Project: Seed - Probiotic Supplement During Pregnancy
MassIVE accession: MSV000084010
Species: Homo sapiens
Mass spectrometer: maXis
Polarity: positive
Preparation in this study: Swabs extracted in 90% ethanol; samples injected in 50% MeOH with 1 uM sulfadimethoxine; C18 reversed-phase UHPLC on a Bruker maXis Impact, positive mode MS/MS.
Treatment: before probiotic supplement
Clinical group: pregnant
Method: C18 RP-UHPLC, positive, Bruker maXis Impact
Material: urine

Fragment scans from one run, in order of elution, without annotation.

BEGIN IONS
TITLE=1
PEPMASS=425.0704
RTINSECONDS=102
105.035 54
169.025 13
180.066 8
192.035 6
202.050 9
224.031 100
226.999 7
243.125 8
248.982 8
249.110 6
250.122 6
251.163 12
264.024 5
END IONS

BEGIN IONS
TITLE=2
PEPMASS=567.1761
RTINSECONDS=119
142.021 4
192.032 3
206.047 5
259.078 100
260.080 11
277.088 60
278.091 11
287.104 7
303.070 12
309.084 6
312.068 5
344.132 11
345.119 3
395.130 3
462.169 5
479.194 5
523.184 3
567.174 13
END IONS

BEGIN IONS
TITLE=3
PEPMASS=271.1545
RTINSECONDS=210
84.045 38
85.029 3
97.104 3
101.072 7
102.059 4
107.086 7
125.096 7
129.067 7
130.052 100
131.053 7
143.084 4
147.079 12
169.017 4
171.115 5
END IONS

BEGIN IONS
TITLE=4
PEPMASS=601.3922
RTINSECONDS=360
135.118 1
171.066 1
173.080 1
215.090 4
217.108 1
259.117 12
260.120 1
261.129 3
303.145 8
305.156 1
347.168 3
365.260 1
391.197 4
392.200 2
409.294 2
453.325 2
497.351 1
601.392 100
END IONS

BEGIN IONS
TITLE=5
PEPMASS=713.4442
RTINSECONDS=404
187.059 2
713.444 100
END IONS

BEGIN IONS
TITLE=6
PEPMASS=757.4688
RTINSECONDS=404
757.470 100
END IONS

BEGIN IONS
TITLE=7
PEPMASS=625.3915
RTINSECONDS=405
331.959 3
393.981 2
477.992 4
540.006 11
558.008 6
622.031 80
623.033 16
625.393 100
END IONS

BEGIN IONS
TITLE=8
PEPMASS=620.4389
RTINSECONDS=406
133.087 12
351.957 16
393.976 27
415.974 26
455.999 14
476.001 20
477.992 52
540.006 100
541.009 25
558.016 30
END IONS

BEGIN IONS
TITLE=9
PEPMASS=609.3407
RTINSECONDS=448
609.340 100
END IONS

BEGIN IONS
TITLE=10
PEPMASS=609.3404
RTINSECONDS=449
607.326 41
609.341 100
END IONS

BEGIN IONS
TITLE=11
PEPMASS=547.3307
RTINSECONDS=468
263.050 8
319.112 26
320.115 3
375.173 100
376.176 25
377.179 6
431.236 33
432.237 10
487.299 9
488.301 4
509.279 17
510.289 2
END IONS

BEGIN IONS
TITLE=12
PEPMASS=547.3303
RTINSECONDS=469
263.054 6
319.111 34
320.115 9
375.175 100
375.268 2
376.174 23
377.179 3
431.238 30
432.238 5
433.245 3
487.297 12
488.299 7
509.281 19
510.276 4
END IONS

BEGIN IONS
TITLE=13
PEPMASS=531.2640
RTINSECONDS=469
278.248 27
319.108 9
375.171 11
376.175 4
531.263 100
END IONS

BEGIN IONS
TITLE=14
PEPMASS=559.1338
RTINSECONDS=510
184.891 5
559.132 100
END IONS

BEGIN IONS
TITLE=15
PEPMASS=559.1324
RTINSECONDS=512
158.964 5
559.133 100
END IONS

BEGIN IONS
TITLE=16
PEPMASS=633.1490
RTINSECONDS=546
223.066 1
356.081 1
357.071 2
373.095 1
633.150 100
END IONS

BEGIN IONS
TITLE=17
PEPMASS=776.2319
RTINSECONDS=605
147.070 9
223.066 28
267.001 11
281.053 22
285.012 16
299.065 21
300.067 9
341.018 20
355.072 100
356.073 35
357.079 14
359.030 29
360.033 10
371.103 33
372.103 17
373.097 11
429.090 17
430.093 7
END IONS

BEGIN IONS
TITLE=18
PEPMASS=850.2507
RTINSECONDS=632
223.067 17
267.003 7
281.053 12
285.010 10
297.084 7
299.064 20
341.017 13
355.071 100
356.074 27
357.072 14
359.031 21
360.031 6
371.103 38
372.103 15
373.095 9
429.090 24
430.091 12
445.122 11
END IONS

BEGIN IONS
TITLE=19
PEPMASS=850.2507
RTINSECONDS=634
223.067 24
267.000 9
281.053 21
285.010 16
299.065 28
300.066 11
341.017 23
355.072 100
356.072 43
357.072 28
359.033 20
360.032 11
371.103 45
372.103 16
373.100 13
429.090 18
430.094 14
445.119 13
END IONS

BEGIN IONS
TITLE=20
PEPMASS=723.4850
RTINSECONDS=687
495.271 8
496.275 3
551.330 11
552.331 3
607.392 11
608.396 5
663.457 8
664.464 4
685.437 100
686.439 29
687.445 3
END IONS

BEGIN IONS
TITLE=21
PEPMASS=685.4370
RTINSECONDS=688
685.316 1
685.436 100
END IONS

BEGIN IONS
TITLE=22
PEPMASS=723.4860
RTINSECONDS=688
439.204 2
495.265 10
496.272 3
551.331 16
552.334 5
607.392 9
608.398 3
663.454 7
664.456 3
685.437 100
686.439 31
687.438 6
END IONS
